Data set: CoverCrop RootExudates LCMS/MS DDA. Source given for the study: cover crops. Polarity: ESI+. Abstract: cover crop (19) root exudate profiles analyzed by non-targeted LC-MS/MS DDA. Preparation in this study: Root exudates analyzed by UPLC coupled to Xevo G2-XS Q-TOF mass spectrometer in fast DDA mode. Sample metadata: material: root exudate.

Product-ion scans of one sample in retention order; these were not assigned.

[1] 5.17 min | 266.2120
83.085:62 83.094:15 105.069:12 109.100:6 122.109:9 123.116:34 123.121:9 126.122:19 126.131:36 127.134:8 142.132:9 145.107:12 149.101:15 149.137:7 150.038:8 166.164:29 167.144:18 193.087:8 220.139:9 248.237:100 249.237:23 250.116:7

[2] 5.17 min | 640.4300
114.092:15 185.110:16 197.076:15 244.202:14 303.112:17 351.154:10 357.318:14 392.283:23 397.310:15 410.304:11 411.301:16 455.243:11 483.213:13 509.811:11 512.129:14 525.244:18 604.452:15 617.796:13 622.449:12 622.475:19 623.443:30 640.438:100

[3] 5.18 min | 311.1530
93.075:29 121.097:24 125.062:23 139.120:58 152.084:44 155.094:24 167.071:21 171.118:36 209.144:24 210.113:22 222.088:33 226.185:22 229.137:71 229.151:100 230.126:25 251.125:18 253.142:46 265.152:26 275.183:19 275.255:23 293.205:29 294.168:23

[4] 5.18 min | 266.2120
83.087:60 93.071:5 98.071:4 107.087:4 123.088:5 123.112:5 123.117:20 124.115:7 126.122:9 126.129:35 127.090:4 157.082:4 166.159:9 166.169:10 167.143:4 184.168:6 184.179:9 185.113:5 205.032:4 221.009:4 248.237:100 249.244:26

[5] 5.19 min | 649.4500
133.085:27 133.098:32 175.121:30 212.109:48 219.118:29 277.128:28 284.143:28 351.261:25 400.810:26 453.351:31 477.182:48 478.666:50 521.387:37 577.424:100 577.929:43 584.315:35 627.900:25 632.268:45 632.324:48 633.368:36 640.974:39 641.453:34

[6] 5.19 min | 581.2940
100.113:66 114.096:95 151.081:32 210.149:42 215.078:37 227.173:34 228.160:39 245.203:37 266.225:32 324.766:33 340.272:73 341.253:32 397.187:32 422.350:59 452.345:67 453.333:36 453.350:100 480.298:36 509.885:33 516.123:39 535.377:35 573.433:76

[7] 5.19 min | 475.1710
114.094:17 123.079:12 127.074:15 138.098:12 158.089:23 160.080:15 164.154:14 189.098:26 209.779:17 210.142:12 210.153:20 222.139:23 269.109:15 331.257:14 340.117:100 341.133:30 345.071:17 398.339:15 398.843:15 421.142:15 439.159:16 475.170:15

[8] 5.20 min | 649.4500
99.088:42 107.055:52 133.087:98 135.099:42 335.749:37 341.248:37 342.252:42 422.320:63 464.837:45 505.304:51 507.160:57 509.707:35 520.904:100 521.378:39 569.402:38 577.414:71 578.419:78 614.399:57 614.779:48 640.946:75 641.443:40 646.031:44

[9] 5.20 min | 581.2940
114.089:100 210.161:42 228.163:46 296.141:43 312.161:49 322.171:42 345.710:49 356.137:40 395.119:39 418.184:45 444.831:87 445.329:64 453.836:79 501.380:46 509.867:44 509.889:88 518.397:54 533.719:46 563.272:48 563.404:42 564.416:54 573.932:45

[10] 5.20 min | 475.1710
109.069:44 110.097:37 114.100:52 139.077:69 150.097:48 164.099:40 172.059:72 172.071:55 189.095:68 196.180:47 210.150:68 223.148:58 323.238:38 333.125:95 340.106:100 340.123:59 341.116:65 341.130:60 391.201:40 423.223:50 439.359:45 475.166:74

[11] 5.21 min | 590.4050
174.088:47 177.127:71 210.158:53 351.083:52 363.178:45 383.100:100 383.118:64 383.133:63 384.147:49 392.113:50 399.163:54 414.212:50 419.252:52 428.185:47 428.233:59 461.320:72 469.311:84 516.360:65 572.332:60 581.730:53 581.902:67 583.202:49

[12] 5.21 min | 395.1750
107.057:30 114.090:45 123.080:31 139.119:27 189.131:26 195.064:28 207.066:40 220.174:29 225.080:26 241.103:41 263.077:71 307.157:27 307.189:48 314.141:32 323.243:29 324.213:26 334.213:29 335.148:24 336.165:38 378.216:32 388.810:38 395.171:100

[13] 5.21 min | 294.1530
130.068:5 168.085:5 169.075:4 169.083:3 170.096:11 212.109:100 213.112:12 220.115:4 236.144:5

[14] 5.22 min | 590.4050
98.098:50 133.076:52 174.053:72 189.129:56 255.129:57 265.087:55 275.055:100 279.123:52 282.146:55 347.074:68 349.151:61 357.140:51 381.230:57 411.110:84 428.128:93 457.287:52 465.230:83 505.397:93 517.170:51 563.415:55 573.356:82 581.885:63

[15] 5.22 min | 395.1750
83.051:37 95.093:31 114.093:41 123.083:41 149.030:100 152.159:35 183.096:33 186.056:30 195.105:34 206.126:44 218.100:33 238.072:31 263.084:85 291.073:43 297.136:51 307.188:39 334.212:62 336.155:36 346.136:50 377.189:54 377.221:31 395.172:68

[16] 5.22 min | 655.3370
134.109:46 218.149:83 231.110:52 280.981:46 332.190:43 358.283:65 366.087:55 410.309:42 413.174:52 444.178:41 448.253:49 452.275:43 471.197:65 495.190:47 517.278:49 530.230:77 609.199:47 615.011:41 627.545:63 637.470:100 637.498:59 646.274:52

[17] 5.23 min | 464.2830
81.076:37 114.095:33 123.064:29 142.124:43 251.081:30 251.095:100 251.106:46 292.155:30 308.163:28 319.167:29 321.146:69 324.765:33 325.173:29 334.218:28 335.106:34 403.706:34 405.972:46 407.181:30 446.288:35 447.124:34 447.188:31 447.326:35

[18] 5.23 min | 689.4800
296.033:21 318.155:16 333.153:16 381.143:17 391.228:18 454.062:16 464.137:17 467.184:23 496.249:35 542.283:20 577.204:23 625.234:20 641.301:31 645.333:34 645.345:18 650.958:22 650.977:56 667.482:70 667.961:100 668.443:26 668.969:25 671.349:25

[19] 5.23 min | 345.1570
81.073:9 86.063:7 114.095:14 123.059:11 136.057:7 171.098:12 174.130:11 179.078:7 205.088:8 223.136:8 233.126:7 245.074:7 246.096:7 255.157:10 258.203:16 264.108:8 272.131:9 273.169:100 274.168:7 302.074:14 328.193:8 328.240:9

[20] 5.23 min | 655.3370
155.091:46 160.072:46 161.102:62 183.070:53 228.167:100 338.140:59 341.243:74 341.254:55 342.240:53 369.235:63 383.303:79 403.126:46 411.321:95 423.258:45 451.913:55 455.115:60 495.183:46 529.039:85 583.420:83 633.460:71 638.466:77 638.498:44

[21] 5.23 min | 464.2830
98.105:23 121.105:23 123.078:17 161.142:26 176.126:17 193.053:35 215.096:21 251.094:100 251.110:18 268.722:37 282.234:22 322.176:20 350.219:25 361.092:17 362.176:17 394.150:29 403.200:19 403.218:21 407.096:20 419.200:21 429.286:17 453.368:18

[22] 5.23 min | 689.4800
102.057:18 146.066:18 179.076:17 240.118:15 265.147:19 302.111:15 334.157:24 368.209:17 379.004:27 449.196:23 470.349:15 528.159:15 560.211:18 573.678:15 591.747:23 597.121:23 608.744:24 635.259:15 667.463:100 667.950:18 667.980:30 668.448:22

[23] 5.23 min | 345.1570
100.117:9 124.083:10 134.107:11 137.056:10 152.107:9 152.113:13 165.144:11 167.054:12 189.059:11 190.125:11 191.172:13 201.037:13 203.100:9 204.129:11 214.152:9 246.158:12 255.168:9 264.109:13 273.168:100 273.181:49 274.175:11 301.042:9

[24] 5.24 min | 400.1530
91.056:8 107.087:9 126.034:14 140.047:10 140.054:43 149.024:7 178.072:14 181.049:17 181.059:20 182.162:8 184.105:8 193.052:9 220.116:100 221.116:9 237.147:18 238.129:53 238.141:25 238.157:31 239.143:6 269.122:6 351.089:5 383.107:6

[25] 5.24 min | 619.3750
87.044:10 89.060:41 133.087:100 143.109:15 144.119:7 160.077:7 164.071:17 175.104:7 177.115:35 195.127:8 200.184:8 231.163:15 237.133:12 281.099:7 308.130:11 336.180:16 341.256:8 388.295:10 473.207:7 503.867:7 538.208:10 576.364:8

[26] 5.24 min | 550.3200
155.128:26 167.133:29 197.185:25 207.065:23 282.190:37 285.095:32 295.131:24 305.122:24 363.227:24 370.214:29 371.126:29 403.149:43 403.166:31 434.163:39 441.143:26 456.116:32 489.233:100 504.109:39 519.241:37 523.910:29 532.263:55 541.775:27

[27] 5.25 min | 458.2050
96.081:64 141.119:60 149.026:58 175.130:58 191.073:53 210.165:81 259.134:68 260.175:60 279.086:62 299.124:72 303.167:60 304.176:90 309.224:100 341.149:59 343.107:69 370.942:58 376.245:55 399.110:55 400.170:58 429.241:56 440.178:83 440.260:59

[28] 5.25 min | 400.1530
121.099:5 126.041:15 129.068:5 140.052:34 140.062:17 178.072:8 181.048:9 184.116:4 194.102:9 207.066:7 220.116:100 221.118:17 237.148:27 238.126:30 238.158:17 239.123:4 239.148:6 269.116:5 277.190:4 322.255:5 367.749:4 383.236:5

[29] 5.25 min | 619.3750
87.052:5 89.062:40 131.068:6 133.086:100 177.113:61 177.123:20 221.136:12 246.153:6 257.097:8 275.191:7 333.133:6 338.136:8 347.048:5 392.129:6 422.159:11 526.797:5 561.256:9 601.409:7 602.383:6 603.326:5 604.410:6 619.374:13

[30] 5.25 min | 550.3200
114.093:38 128.081:49 161.073:29 167.084:60 177.045:41 199.021:34 205.059:29 257.104:53 277.087:47 287.037:39 397.145:46 425.266:31 440.167:44 455.682:35 464.145:39 473.074:32 484.186:32 491.174:32 506.750:29 507.264:100 532.289:32 533.251:32

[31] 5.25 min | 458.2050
89.058:43 101.073:50 126.036:43 135.082:40 157.082:82 193.057:38 208.079:41 212.083:41 235.071:43 297.161:41 336.078:41 340.129:40 343.157:43 358.263:41 369.218:55 420.289:38 424.174:100 431.194:51 435.356:58 436.299:40 440.277:54 452.368:51

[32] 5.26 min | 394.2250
70.070:16 133.102:24 151.149:100 152.155:27 153.093:13 156.110:14 164.120:12 169.085:19 200.071:12 238.139:13 238.945:15 241.130:16 267.088:14 280.177:13 324.178:24 331.043:15 335.184:16 336.159:19 337.122:19 341.071:16 348.961:18 376.308:12

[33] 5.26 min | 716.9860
228.076:65 240.079:62 259.067:48 281.188:52 316.216:54 370.115:75 375.092:83 390.094:83 431.057:46 444.234:56 461.117:60 473.136:46 494.729:57 504.663:56 513.752:52 573.128:46 584.184:100 588.923:57 601.331:54 611.795:75 660.484:92 700.361:67

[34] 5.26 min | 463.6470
86.101:23 114.086:25 114.092:25 114.099:34 182.089:16 210.154:38 213.195:17 220.194:32 234.107:20 251.093:100 323.244:16 331.736:21 331.758:16 333.267:16 336.260:25 342.253:27 381.807:43 392.288:23 418.284:17 436.228:24 439.371:16 446.216:21

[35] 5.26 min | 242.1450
83.084:16 96.082:38 97.067:36 100.112:21 111.080:15 114.093:59 115.102:20 116.971:13 125.061:56 125.066:23 127.033:21 130.071:14 134.099:100 142.087:13 158.099:19 159.075:14 161.108:80 170.065:20 180.189:22 196.079:24 196.161:14 196.174:13

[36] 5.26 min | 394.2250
95.087:26 114.094:42 148.122:23 151.150:100 169.160:19 197.161:20 215.072:19 238.123:19 271.190:21 277.140:19 282.236:19 290.151:45 292.137:24 303.189:22 336.160:18 349.119:20 349.173:19 349.209:34 349.228:22 377.157:18 377.195:20 394.220:28

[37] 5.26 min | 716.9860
207.071:54 301.079:100 341.223:51 366.293:46 424.939:77 460.521:53 490.677:88 507.778:65 522.734:78 534.548:45 581.779:66 607.222:46 632.330:58 638.969:49 641.217:53 671.483:92 672.031:62 678.763:72 696.452:55 708.020:54 709.828:46 711.488:57

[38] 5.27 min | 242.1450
83.093:24 96.083:27 98.988:59 105.041:27 106.072:30 114.092:54 114.100:82 124.077:50 125.065:47 131.080:39 131.096:82 134.098:97 143.081:28 144.088:48 154.121:23 158.096:31 161.110:100 169.090:54 196.163:31 196.172:26 199.101:60 200.111:32

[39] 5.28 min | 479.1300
95.020:5 105.079:5 149.025:5 149.034:10 179.034:6 207.058:10 207.066:11 265.111:100 266.114:5 287.091:11 300.070:4 305.106:5 306.099:7 310.067:4 356.967:4 375.093:6 375.109:16 376.132:4 401.142:6 404.203:6 408.283:4 421.112:6

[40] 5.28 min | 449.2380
100.074:45 114.093:100 146.055:51 174.053:39 187.099:54 201.043:64 210.160:41 219.180:50 237.079:45 279.107:57 301.120:42 321.195:45 323.232:65 326.292:60 331.186:51 341.098:40 347.173:43 362.946:46 363.172:60 368.255:61 397.319:40 417.191:43

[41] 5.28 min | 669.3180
150.096:70 196.139:42 213.156:31 258.104:34 259.124:33 276.107:32 307.125:35 336.150:42 352.220:33 383.240:31 411.286:54 428.673:31 482.915:41 513.129:31 543.243:41 550.687:51 576.654:39 583.010:52 585.097:31 602.713:60 651.278:31 651.469:100

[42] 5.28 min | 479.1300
104.115:12 135.051:12 145.108:11 149.022:27 149.029:26 179.030:35 207.069:74 215.056:29 220.195:27 247.057:20 265.098:53 265.112:100 266.118:24 287.088:25 304.137:11 305.103:31 322.266:10 333.211:15 375.111:31 421.118:11 422.130:12 462.262:14

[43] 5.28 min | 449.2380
114.090:21 146.061:100 146.071:25 162.126:19 175.058:26 186.102:19 218.089:23 231.193:18 233.181:31 265.004:24 287.061:27 288.061:26 293.707:19 305.183:19 326.094:20 367.065:20 368.150:28 368.181:24 390.286:24 432.109:18 432.315:38 449.242:97

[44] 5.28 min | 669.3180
276.095:33 289.119:64 295.182:57 343.156:59 345.122:54 368.264:100 398.293:38 399.128:58 412.306:33 421.221:37 425.236:33 460.889:39 462.075:42 474.353:40 481.817:36 485.356:53 518.707:41 527.412:38 609.292:40 637.892:46 638.917:54 639.415:38

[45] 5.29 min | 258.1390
77.040:6 79.056:7 83.081:5 105.073:6 107.088:10 109.070:7 111.077:13 111.084:14 113.061:100 114.072:7 119.082:15 121.098:13 122.103:9 133.099:8 135.075:6 137.096:6 145.089:6 156.074:8 185.136:12 213.064:6 223.135:12 223.147:5

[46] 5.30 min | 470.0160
114.090:8 128.042:3 169.048:3 191.169:3 200.010:3 201.020:4 214.050:100 215.054:7 239.142:3 255.178:2 285.143:2 342.102:3 358.081:5 358.100:6 390.065:37 390.278:3 391.069:9 407.749:3 426.196:2 453.205:2 453.263:4 470.020:4

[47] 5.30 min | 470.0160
114.091:5 133.090:3 153.061:3 160.017:2 169.047:7 169.062:2 175.072:3 201.019:6 214.049:100 215.048:4 228.161:4 240.071:3 241.155:2 277.237:7 286.074:3 320.092:2 340.268:3 358.094:18 370.128:2 374.141:2 390.060:19 391.067:7

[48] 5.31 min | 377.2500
83.056:22 100.073:34 100.084:40 114.091:100 114.098:49 133.031:24 164.115:24 173.048:32 196.169:37 196.182:45 209.136:22 209.168:40 210.149:31 210.158:43 213.202:31 229.113:26 259.131:47 265.231:28 295.099:37 315.195:32 322.250:32 360.165:31

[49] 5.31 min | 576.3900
83.085:56 84.048:51 129.071:55 202.165:40 206.076:45 210.160:100 219.169:47 224.168:43 288.157:73 289.155:47 290.192:55 307.074:41 324.248:48 359.197:44 361.176:47 389.814:46 400.191:41 437.277:61 442.102:85 447.325:42 505.747:43 553.190:60

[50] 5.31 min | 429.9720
114.092:100 114.102:13 115.099:16 116.989:18 120.081:17 145.137:21 146.060:20 146.067:18 149.026:12 170.119:12 189.054:12 207.059:20 207.067:37 209.168:11 254.093:12 263.085:19 265.105:47 266.075:13 266.109:16 371.209:14 381.187:13 413.222:18

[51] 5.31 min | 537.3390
114.092:32 181.060:25 216.120:24 228.142:23 243.137:27 288.148:34 295.201:34 322.264:32 338.225:23 341.235:23 376.125:36 400.816:25 402.021:31 408.272:30 408.283:62 408.777:61 436.123:27 464.285:29 464.821:35 464.842:100 465.335:47 519.174:60

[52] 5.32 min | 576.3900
104.106:49 114.094:46 181.050:47 195.190:87 199.114:53 227.186:45 237.093:75 281.137:48 323.107:53 323.234:50 324.756:42 332.260:68 337.213:53 400.150:42 407.105:45 435.346:46 443.126:52 449.103:47 474.733:52 517.859:47 521.392:100 569.390:57

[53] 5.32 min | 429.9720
100.122:13 107.057:21 114.091:100 114.097:37 120.081:15 135.089:26 146.072:33 149.027:26 183.147:24 207.067:55 209.172:14 214.147:13 214.205:15 258.113:12 265.105:19 265.115:79 277.154:12 298.117:12 322.229:26 343.167:18 367.097:15 398.133:23

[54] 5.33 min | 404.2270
70.044:16 111.086:22 128.072:23 129.063:26 129.075:22 130.083:30 130.091:21 132.085:17 159.123:26 181.114:18 241.165:21 248.194:26 256.226:18 290.182:16 312.099:19 315.141:18 322.265:19 361.235:19 364.071:24 364.146:27 387.095:20 404.222:100

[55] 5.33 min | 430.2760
114.089:94 114.096:100 120.078:19 121.068:14 123.083:15 133.100:15 155.112:14 155.131:14 160.076:14 162.117:21 188.083:15 209.165:15 210.158:14 262.168:14 265.107:14 279.218:19 322.255:14 385.053:13 412.225:13 413.188:11 414.266:12 430.271:30

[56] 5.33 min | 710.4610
89.057:28 133.082:27 133.090:100 147.081:27 147.100:31 153.132:34 188.075:26 207.083:45 221.134:39 373.193:39 451.194:25 493.210:78 529.110:26 532.079:66 545.151:33 581.256:27 582.410:26 600.273:27 615.905:42 667.374:27 688.437:36 699.800:44

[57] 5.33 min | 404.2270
84.045:66 95.086:38 109.033:23 109.067:25 113.110:33 114.092:67 118.050:23 130.050:100 130.086:44 147.076:35 147.122:31 173.094:25 173.127:22 210.150:37 232.115:23 241.202:32 259.210:31 293.146:31 297.119:22 340.098:23 363.134:29 404.231:29

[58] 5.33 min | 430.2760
114.092:100 114.103:25 115.094:27 120.084:14 128.091:9 160.079:11 166.119:9 207.066:33 248.058:10 249.205:10 254.090:9 263.084:12 265.115:17 277.087:12 279.219:17 308.207:8 338.208:10 340.270:15 341.188:8 358.138:9 390.153:10 414.263:9

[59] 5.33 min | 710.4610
89.059:53 118.092:47 133.088:100 176.082:75 177.112:49 353.219:44 362.212:69 409.310:75 428.308:65 437.200:52 438.152:74 440.223:43 540.314:45 548.117:87 559.698:56 569.237:49 580.227:53 651.320:52 667.404:49 670.260:65 693.286:49 701.459:60

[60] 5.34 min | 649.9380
115.093:16 210.155:13 326.207:16 340.276:19 464.327:21 465.334:18 498.652:21 521.372:29 521.871:27 577.417:34 577.916:100 578.400:18 584.898:15 585.413:17 586.423:14 602.410:14 632.953:13 633.218:15 640.955:19 640.980:13 641.451:21 641.948:23

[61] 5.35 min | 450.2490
80.056:75 87.047:62 89.061:72 114.095:94 133.088:92 135.079:57 145.144:57 160.081:75 210.154:100 213.202:67 226.097:79 226.189:58 263.120:79 279.207:74 292.200:79 336.258:92 351.238:50 363.287:51 379.286:69 432.253:94 433.173:50 450.253:74

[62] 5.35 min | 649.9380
114.093:18 227.172:18 423.112:18 454.329:17 464.836:26 520.871:40 521.377:100 521.873:45 529.384:17 530.394:19 577.419:38 577.904:78 577.935:61 578.415:97 578.921:35 586.432:24 586.914:25 640.946:43 641.431:24 641.463:28 641.944:32 642.453:31

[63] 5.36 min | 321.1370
84.090:16 105.030:33 105.035:100 108.055:22 138.058:12 141.044:21 147.087:22 149.064:17 166.090:14 174.129:12 179.121:16 191.106:13 193.084:24 218.093:17 223.109:16 235.098:12 257.209:16 261.064:31 263.134:24 303.148:41 303.165:96 304.131:12
